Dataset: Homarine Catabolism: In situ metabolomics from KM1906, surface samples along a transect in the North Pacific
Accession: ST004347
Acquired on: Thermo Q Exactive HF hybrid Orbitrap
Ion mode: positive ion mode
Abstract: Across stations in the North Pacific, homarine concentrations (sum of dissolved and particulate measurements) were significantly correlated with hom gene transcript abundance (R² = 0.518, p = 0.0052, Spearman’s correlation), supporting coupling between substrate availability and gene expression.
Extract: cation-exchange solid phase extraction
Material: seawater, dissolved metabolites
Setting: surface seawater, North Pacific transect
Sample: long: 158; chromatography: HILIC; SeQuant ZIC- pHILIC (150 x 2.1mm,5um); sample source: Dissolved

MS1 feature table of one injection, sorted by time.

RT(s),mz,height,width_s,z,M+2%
33,270.038,1.9e4,16,-,-
33,148.087,1.8e4,6,-,-
34,141.113,7.7e4,33,-,-
34,105.045,3.9e4,74,-,-
34,184.038,2.9e4,43,-,-
34,537.166,2.2e4,50,-,-
35,394.353,1.7e4,43,-,-
35,318.300,1.8e4,39,-,-
35,319.055,1.8e4,10,-,-
35,248.185,1.8e4,20,-,-
35,262.238,1.7e4,5,-,-
36,186.953,3.2e4,64,-,-
37,158.093,2.4e4,6,-,-
37,227.346,2.0e4,10,-,-
37,185.117,1.9e4,66,-,-
37,275.277,1.6e4,39,-,-
37,209.154,1.5e4,19,-,-
37,157.170,1.5e4,10,-,-
38,278.903,1.5e4,7,-,-
38,145.170,1.5e4,7,-,-
38,159.102,1.5e4,10,-,-
39,109.065,1.7e4,52,-,-
40,401.887,1.7e4,59,-,-
40,173.117,1.6e4,19,-,-
40,153.077,1.6e4,42,-,-
41,382.877,1.9e4,57,-,-
41,123.055,1.6e4,14,-,-
41,211.097,1.6e4,9,-,-
42,120.081,1.9e4,48,-,-
42,144.077,1.9e4,31,-,-
42,330.264,1.6e4,53,-,-
43,356.279,2.3e4,39,-,-
43,251.223,1.9e4,20,-,-
43,302.305,1.6e4,26,-,-
44,322.910,1.7e4,65,-,-
45,183.102,1.8e4,42,-,-
45,216.067,1.5e4,35,-,-
45,97.992,1.5e4,7,-,-
46,77.039,2.1e4,38,-,-
46,139.050,1.6e4,20,-,-
